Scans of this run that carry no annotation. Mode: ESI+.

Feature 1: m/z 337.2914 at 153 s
'59.0628': 1000; '319.3011': 35

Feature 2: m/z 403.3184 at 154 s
'59.0623': 44; '119.0872': 35; '121.0638': 74; '125.1039': 34; '173.1326': 34; '179.1102': 40; '184.0789': 52; '185.0744': 65; '244.1862': 51; '245.2274': 71; '321.2066': 97; '354.3037': 33; '368.3210': 50; '385.3159': 289; '385.3377': 51; '386.3217': 38; '386.3412': 68; '403.3167': 1000

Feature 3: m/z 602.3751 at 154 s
'211.0957': 317; '239.1304': 282; '319.0880': 195; '364.2596': 209; '364.2764': 174; '378.2823': 349; '383.3161': 214; '439.3334': 264; '439.3480': 428; '455.3359': 272; '461.3235': 1000; '461.3482': 304; '541.2197': 212; '542.2414': 254; '559.2994': 523; '559.3215': 314; '567.3856': 629; '584.3541': 352

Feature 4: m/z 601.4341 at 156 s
'59.0622': 111; '133.0867': 222; '177.1150': 192; '218.0513': 71; '265.1771': 78; '301.1409': 195; '313.3140': 128; '323.2129': 87; '341.7884': 119; '415.2605': 98; '416.2536': 197; '454.3613': 411; '460.3531': 103; '583.3552': 78; '584.3357': 116; '592.9268': 1000; '593.4248': 137; '599.5634': 157

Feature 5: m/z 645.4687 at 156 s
'89.0583': 28; '133.0883': 30; '177.1123': 26; '342.3050': 37; '365.1473': 42; '367.2452': 53; '456.3315': 28; '460.2813': 38; '462.3269': 50; '482.3999': 51; '504.3736': 67; '586.3370': 51; '627.3713': 69; '627.4041': 41; '636.9530': 98; '637.4335': 28; '637.4669': 39; '645.4628': 1000

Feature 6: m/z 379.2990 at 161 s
'157.1017': 101; '175.1110': 63; '191.1791': 48; '209.1315': 63; '211.1483': 30; '215.1430': 32; '223.1459': 36; '227.1429': 56; '232.0739': 31; '241.1580': 40; '250.1695': 29; '251.1802': 56; '263.1833': 29; '267.1769': 31; '279.2077': 35; '346.2648': 51; '361.2890': 437; '379.2938': 1000

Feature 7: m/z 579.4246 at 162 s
'301.1406': 1000; '570.9102': 40; '579.4202': 205

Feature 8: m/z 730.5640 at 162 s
'133.0860': 21; '184.0726': 64; '299.2927': 13; '503.3066': 11; '545.4224': 105; '589.4453': 20; '670.3503': 28; '672.4244': 18; '672.4498': 56; '694.4282': 22; '695.4563': 15; '712.4371': 29; '712.4626': 23; '712.4894': 13; '712.5274': 10; '713.4372': 19; '713.5459': 122; '730.5654': 1000

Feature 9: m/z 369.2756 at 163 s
'59.0587': 8; '88.1120': 13; '184.0830': 7; '266.9700': 9; '301.1411': 24; '306.2753': 18; '309.2058': 104; '309.2279': 10; '324.3236': 89; '327.2196': 14; '334.2552': 7; '334.2730': 34; '337.2805': 25; '351.3091': 11; '351.3233': 28; '352.1950': 13; '352.2852': 25; '369.2805': 1000

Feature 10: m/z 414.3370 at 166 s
'88.1135': 15; '102.1276': 13; '171.1152': 14; '184.0723': 108; '271.1438': 13; '347.2843': 14; '347.3022': 20; '361.2950': 15; '365.3020': 35; '367.3004': 12; '369.3229': 22; '379.2939': 41; '379.3144': 27; '396.3031': 23; '396.3312': 30; '397.2981': 27; '397.3181': 71; '414.3347': 1000

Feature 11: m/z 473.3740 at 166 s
'59.0628': 148; '88.1146': 9; '149.1294': 7; '184.0745': 21; '293.2338': 12; '301.1366': 7; '385.3167': 8; '413.2644': 42; '413.3170': 5; '413.3357': 8; '430.3074': 17; '455.3278': 23; '473.3698': 1000

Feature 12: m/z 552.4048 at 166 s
'59.0637': 18; '111.0818': 10; '184.0732': 289; '205.0876': 12; '279.1562': 20; '294.3134': 68; '392.2836': 56; '392.3055': 19; '394.3139': 14; '411.3495': 39; '429.0040': 20; '466.3276': 64; '476.2294': 90; '492.1969': 21; '494.2280': 104; '494.3614': 42; '517.3690': 21; '552.3977': 1000

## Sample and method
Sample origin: Mus musculus
Genotype: wild type
Material: macrophages
Method: QTOF positive mode
Data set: Metabolomics Workbench ST000684 - GNPS - Effect of fatty acids on macrophage (wild type versus knockout) lipid levels
Repository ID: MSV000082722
